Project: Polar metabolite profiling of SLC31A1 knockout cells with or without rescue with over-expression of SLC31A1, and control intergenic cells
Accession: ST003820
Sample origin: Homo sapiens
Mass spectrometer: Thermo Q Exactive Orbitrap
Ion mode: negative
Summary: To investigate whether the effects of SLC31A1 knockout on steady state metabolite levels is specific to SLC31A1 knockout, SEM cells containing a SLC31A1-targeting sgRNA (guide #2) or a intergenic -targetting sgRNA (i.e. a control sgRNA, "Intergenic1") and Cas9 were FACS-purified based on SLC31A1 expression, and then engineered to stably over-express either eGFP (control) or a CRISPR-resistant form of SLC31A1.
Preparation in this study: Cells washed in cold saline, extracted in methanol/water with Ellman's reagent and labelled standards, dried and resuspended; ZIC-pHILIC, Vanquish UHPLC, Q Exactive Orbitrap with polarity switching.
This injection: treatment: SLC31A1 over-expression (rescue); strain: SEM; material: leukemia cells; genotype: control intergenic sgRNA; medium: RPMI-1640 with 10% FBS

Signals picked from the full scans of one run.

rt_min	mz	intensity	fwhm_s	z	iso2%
2.37	149.000	3.0e5	16	-	-
2.40	178.983	7.3e5	18	-	-
2.42	128.993	1.7e6	18	-	-
2.42	96.977	6.9e5	45	-	-
2.42	148.987	5.1e5	13	-	-
2.42	127.999	4.4e5	18	-	-
2.42	312.996	3.4e5	17	-	-
2.42	527.132	2.8e5	26	1	-
2.45	209.990	7.3e5	19	-	-
2.45	232.924	4.6e5	6	-	-
2.45	200.979	4.1e5	18	-	-
2.45	383.057	3.2e5	8	-	-
2.45	157.052	3.0e5	6	-	-
2.45	203.002	3.0e5	13	-	-
2.45	192.998	3.0e5	13	-	-
2.48	115.051	1.3e6	14	-	-
2.48	149.000	9.6e5	11	-	-
2.48	213.964	9.5e5	11	-	-
2.48	199.007	8.0e5	21	-	-
2.48	179.056	4.1e5	29	-	-
2.48	168.012	3.6e5	29	-	-
2.48	170.991	2.6e5	10	-	-
2.50	148.989	5.6e5	6	-	-
2.50	443.100	4.1e5	22	1	-
2.50	194.006	3.2e5	13	-	-
2.50	112.004	2.9e5	31	-	-
2.53	172.991	2.1e6	11	-	-
2.53	162.894	1.3e6	16	-	-
2.53	178.984	1.1e6	14	-	-
2.53	148.988	6.6e5	13	-	-
2.53	151.040	6.5e5	13	-	-
2.53	137.024	4.9e5	18	-	-
2.53	271.116	3.7e5	26	-	-
2.53	303.142	3.6e5	22	-	-
2.53	151.001	3.0e5	24	-	-
2.56	118.904	3.3e6	13	-	-
2.56	120.901	1.1e6	13	-	-
2.56	164.891	4.9e5	13	-	-
2.56	384.887	3.6e5	11	-	-
2.58	116.907	3.2e6	14	-	-
2.58	160.897	1.4e6	14	-	-
2.58	222.993	4.9e5	14	-	-
2.58	74.991	4.8e5	14	-	-
2.58	92.022	3.9e5	14	-	-
2.58	515.132	3.8e5	21	-	-
2.61	171.012	2.1e6	14	-	-
2.61	179.000	1.1e6	11	-	-
2.61	124.003	9.6e5	72	-	-
2.61	123.010	9.5e5	8	-	-
2.61	398.970	5.9e5	22	-	-
2.61	193.017	4.2e5	10	-	-
2.61	222.991	3.7e5	10	-	-
2.61	386.884	3.6e5	12	-	-
2.61	93.001	2.7e5	13	-	-
2.61	269.039	2.7e5	9	-	-
2.61	232.925	2.6e5	6	-	-
2.61	320.035	2.6e5	11	-	-
2.64	447.004	3.7e5	42	-	-
2.66	148.988	7.0e5	10	-	-
2.66	470.948	3.5e5	5	-	-
2.66	143.071	2.9e5	13	-	-
2.66	125.036	2.6e5	24	-	-
2.69	80.965	1.9e6	59	-	-
2.69	178.984	1.4e6	19	-	-
2.69	449.970	9.0e5	57	1	-
2.69	166.014	6.9e5	102	-	-
2.69	192.998	5.7e5	26	-	-
2.69	216.992	4.6e5	88	-	-
2.69	137.941	2.9e5	27	-	-
2.69	111.020	2.8e5	19	-	-
2.69	171.139	2.8e5	6	-	-
2.69	236.105	2.7e5	19	-	-
2.72	149.994	8.2e5	62	-	-
2.72	121.983	5.9e5	24	-	-
2.72	83.014	5.1e5	11	-	-
2.72	549.970	4.8e5	17	1	22
2.74	180.999	3.0e5	14	-	-
2.74	222.991	2.9e5	10	-	-
2.74	222.967	2.9e5	10	-	-
2.74	198.954	2.8e5	13	-	-
2.74	78.011	2.7e5	18	-	-
2.77	180.996	7.3e5	64	-	-
2.77	148.989	7.0e5	11	-	-
2.77	222.993	5.2e5	10	-	-
2.77	98.025	4.6e5	101	-	-
2.77	150.998	2.8e5	45	-	-
2.80	149.000	7.2e5	16	-	-
2.80	343.149	4.8e5	44	-	-
2.80	194.006	4.2e5	10	-	-
2.80	258.985	3.7e5	3	-	-
2.80	179.005	2.8e5	10	-	-
2.80	389.987	2.7e5	14	-	-
2.80	550.955	2.7e5	18	-	-
2.82	127.015	4.3e5	6	-	-
2.82	194.046	4.2e5	22	-	-
2.82	221.946	3.6e5	9	-	-
2.82	371.060	3.6e5	16	-	-
2.82	262.940	3.5e5	12	-	-
2.85	468.953	3.4e6	50	-	-
2.85	178.984	1.6e6	27	-	-
